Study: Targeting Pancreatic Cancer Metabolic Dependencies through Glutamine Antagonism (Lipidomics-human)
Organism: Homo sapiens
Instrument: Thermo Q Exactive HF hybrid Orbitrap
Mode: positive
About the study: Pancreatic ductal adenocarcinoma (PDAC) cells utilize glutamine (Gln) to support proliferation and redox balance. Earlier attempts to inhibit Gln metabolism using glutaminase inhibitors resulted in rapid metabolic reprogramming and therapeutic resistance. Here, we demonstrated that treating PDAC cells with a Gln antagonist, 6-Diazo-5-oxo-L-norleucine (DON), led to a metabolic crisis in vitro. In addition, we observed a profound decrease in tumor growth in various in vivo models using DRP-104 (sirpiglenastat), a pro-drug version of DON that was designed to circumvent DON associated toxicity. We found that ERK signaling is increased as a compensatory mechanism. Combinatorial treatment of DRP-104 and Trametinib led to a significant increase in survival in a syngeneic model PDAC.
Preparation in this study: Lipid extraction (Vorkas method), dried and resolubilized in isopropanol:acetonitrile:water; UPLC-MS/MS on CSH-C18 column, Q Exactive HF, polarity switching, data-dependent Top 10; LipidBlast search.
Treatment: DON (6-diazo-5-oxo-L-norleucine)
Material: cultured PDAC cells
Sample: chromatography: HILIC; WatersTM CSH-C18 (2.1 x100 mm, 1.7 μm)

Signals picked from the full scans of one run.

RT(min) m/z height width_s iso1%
13.34 122.0274 3.3e4 61 -
13.34 280.9917 2.5e4 19 -
13.34 93.6025 2.5e4 22 -
13.36 383.1154 8.1e4 12 12
13.36 246.0640 2.9e4 15 -
13.36 178.0589 2.8e4 16 -
13.36 126.0344 2.5e4 55 -
13.36 589.0439 2.4e4 17 -
13.38 203.2767 3.8e4 17 -
13.41 399.0803 1.2e5 11 12
13.41 383.1030 6.0e4 11 16
13.41 198.0976 5.4e4 14 -
13.41 300.0239 3.0e4 21 -
13.41 77.7435 2.7e4 19 -
13.41 77.7663 2.5e4 35 -
13.43 301.0705 1.6e5 16 11
13.43 244.0790 1.5e5 14 6
13.43 243.0325 8.2e4 18 -
13.43 212.1500 4.4e4 21 -
13.43 203.2746 4.2e4 23 -
13.43 144.1021 3.1e4 18 -
13.43 121.5134 2.8e4 26 -
13.43 130.1422 2.6e4 33 -
13.43 421.0620 2.3e4 14 -
13.43 219.0171 2.3e4 15 -
13.45 259.0099 8.6e4 19 -
13.45 285.0926 4.1e4 16 -
13.48 161.1287 3.9e4 26 -
13.50 300.0365 4.0e4 21 -
13.50 191.0665 3.2e4 18 -
13.50 287.0634 2.9e4 32 -
13.50 121.5147 2.8e4 8 -
13.52 121.4694 3.0e4 32 -
13.52 77.7425 2.3e4 15 -
13.57 101.1079 1.7e5 22 -
13.61 141.1024 2.3e4 36 -
13.64 123.0658 2.7e4 15 -
13.64 98.0098 2.6e4 23 -
13.64 139.0484 2.5e4 21 -
13.64 203.1719 2.4e4 15 -
13.66 212.1516 3.7e4 15 -
13.66 427.0945 3.7e4 18 -
13.66 121.4694 2.9e4 19 -
13.66 359.2398 2.4e4 75 -
13.66 431.1014 2.3e4 19 -
13.68 166.0646 1.0e5 158 -
13.68 138.9890 3.1e4 15 -
13.75 122.0066 5.6e4 65 -
13.75 129.1025 2.4e4 38 -
13.77 82.0145 1.5e5 54 -
13.77 121.4706 2.7e4 7 -
13.80 375.1138 7.1e4 15 15
13.80 121.5149 2.6e4 11 -
13.84 84.0452 4.8e4 21 -
13.84 121.4702 2.6e4 14 -
13.87 87.0924 7.5e4 57 -
13.87 350.1554 6.1e4 12 -
13.87 130.0501 5.4e4 17 -
13.87 181.0311 4.6e4 58 -
13.89 137.9840 1.1e5 67 -
13.91 236.9525 3.1e4 58 -
13.96 121.5120 2.5e4 10 -
13.98 170.9256 3.9e4 54 -
14.00 236.8971 3.2e4 53 -
14.00 157.0287 2.9e4 59 -
14.00 77.7661 2.4e4 18 -
14.00 199.0061 2.3e4 62 -
14.03 128.9538 8.8e4 51 -
14.03 195.9747 7.4e4 47 -
14.03 154.9480 2.6e4 53 -
14.05 204.9010 3.6e4 54 -
14.05 168.0691 2.4e4 61 -
14.07 265.1445 3.5e4 32 -
14.07 121.5139 2.7e4 17 -
14.07 121.4705 2.7e4 12 -
14.07 211.9522 2.6e4 49 -
14.07 126.0664 2.3e4 58 -
14.10 139.0473 3.3e4 78 -
14.10 202.9218 2.9e4 49 -
14.12 96.9579 1.1e5 75 -
14.12 162.9293 5.2e4 64 -
14.16 136.9500 2.7e4 47 -
14.19 155.9820 1.9e5 69 8
14.19 212.9859 7.8e4 67 -
14.19 304.9366 3.9e4 49 -
14.19 142.0519 3.0e4 109 -
14.19 220.9197 2.5e4 50 -
14.19 247.9602 2.5e4 57 -
14.19 77.7426 2.3e4 18 -
14.19 77.7658 2.3e4 25 -
14.21 100.0249 9.0e4 12 -
14.21 143.0487 3.4e4 83 -
14.21 123.0658 2.7e4 6 -
14.21 98.0098 2.6e4 6 -
14.26 130.9331 1.5e5 67 -
14.31 212.1504 3.7e4 43 -
14.31 98.0092 2.9e4 68 -
14.33 238.0380 2.0e5 14 -
14.33 82.0145 1.7e5 115 -
14.40 121.5135 2.7e4 14 -
14.42 307.5844 1.0e5 14 -
14.42 74.1085 6.2e4 12 -
14.42 675.0711 2.4e4 17 -
14.47 613.1584 1.9e5 18 20
14.47 308.0807 2.5e4 17 34
14.49 234.0770 8.7e4 17 -
14.51 114.1280 3.7e4 28 -
14.56 74.0856 1.1e5 10 -
14.56 77.7658 2.4e4 24 -
14.58 74.0857 9.9e4 12 -
14.58 249.0713 2.5e4 21 -
14.61 77.7659 2.3e4 8 -
14.65 98.0096 2.8e4 25 -
14.68 104.1261 6.6e4 11 -
14.68 162.9293 2.6e4 6 -
14.68 138.9891 2.5e4 25 -
14.68 97.9748 2.5e4 25 -
14.68 123.0165 2.4e4 25 -
14.70 74.1086 1.1e5 15 5
14.72 104.0881 1.1e5 4 -
14.72 74.1083 5.4e4 15 -
14.72 274.9316 4.6e4 27 -
14.72 77.7663 2.3e4 29 -
14.75 74.0853 5.3e4 19 -
14.75 224.9789 4.0e4 41 -
14.77 104.0882 1.4e5 7 -
14.77 104.1265 7.8e4 7 -
14.79 284.1964 3.8e4 160 -
14.79 177.9480 3.2e4 20 -
14.82 260.0009 1.9e5 18 5
14.82 202.9971 1.5e5 20 -
14.82 104.0888 1.2e5 9 -
14.82 292.9415 1.0e5 13 -
14.82 142.9387 4.1e4 19 -
14.82 212.0406 3.2e4 25 -
14.82 276.9638 2.4e4 15 -
14.84 104.0886 1.4e5 15 -
14.84 297.8968 6.1e4 16 -
14.84 258.9543 3.2e4 40 -
14.86 244.0234 7.6e4 19 15
14.86 121.4693 3.1e4 7 -
14.86 366.9084 2.6e4 12 -
14.88 144.1133 5.2e4 29 -
14.88 121.5132 2.8e4 7 -
14.88 77.7433 2.6e4 17 -
14.88 199.9299 2.4e4 49 -
14.90 212.0388 4.1e4 18 -
14.90 105.1044 3.2e4 19 -
14.92 104.1268 1.3e5 15 4
14.95 240.9563 7.3e4 41 -
14.97 102.1031 7.0e4 23 -
14.97 212.1515 4.6e4 47 -
14.97 123.0656 2.8e4 16 -
14.97 121.4695 2.7e4 14 -
14.97 121.5147 2.7e4 31 -
15.11 375.2231 2.5e4 17 -
15.13 121.4704 2.6e4 12 -
15.13 77.7670 2.4e4 12 -
15.15 115.0950 3.6e4 43 -
15.15 77.7444 2.3e4 18 -
15.22 206.1520 8.8e4 22 20
15.22 212.1501 3.2e4 10 -
15.22 98.0092 2.9e4 8 -
15.22 123.0650 2.8e4 8 -
15.25 139.0480 3.3e4 15 -
15.29 104.0711 1.5e5 545 -
15.29 260.1967 1.4e5 16 -
15.29 250.0378 4.8e4 19 -
15.29 266.1149 3.0e4 33 -
15.31 121.4716 2.5e4 15 -
15.36 122.0716 1.8e5 32 4
15.36 144.0480 5.3e4 26 -
15.38 138.9881 3.5e4 44 -
15.38 123.0157 3.0e4 44 -
15.48 121.5155 2.6e4 30 -
15.52 139.0472 3.6e4 79 -
15.52 121.4718 2.8e4 26 -
15.55 121.5159 2.6e4 25 -
15.64 424.1009 5.3e4 15 17
15.68 134.1177 5.1e4 24 -
15.68 233.9147 3.7e4 43 -
15.68 123.0658 2.5e4 15 -
15.68 121.4725 2.3e4 15 -
15.71 139.0482 2.8e4 15 -
15.75 77.7433 2.4e4 15 -
15.78 77.7655 2.3e4 7 -
15.82 121.5138 2.7e4 8 -
15.87 212.1507 3.4e4 35 -
15.91 180.0445 1.6e5 319 -
15.91 98.9952 4.4e4 670 -
15.91 97.9747 3.2e4 25 -
15.91 123.0164 2.9e4 25 -
15.94 90.0920 1.7e5 36 -
15.94 199.0754 3.3e4 71 -
15.94 121.4705 2.6e4 8 -
15.96 77.7441 2.3e4 17 -
16.01 77.7664 2.3e4 10 -
16.08 140.0213 9.8e4 569 -
16.10 405.0088 1.2e5 15 -
16.10 422.0348 3.7e4 14 -
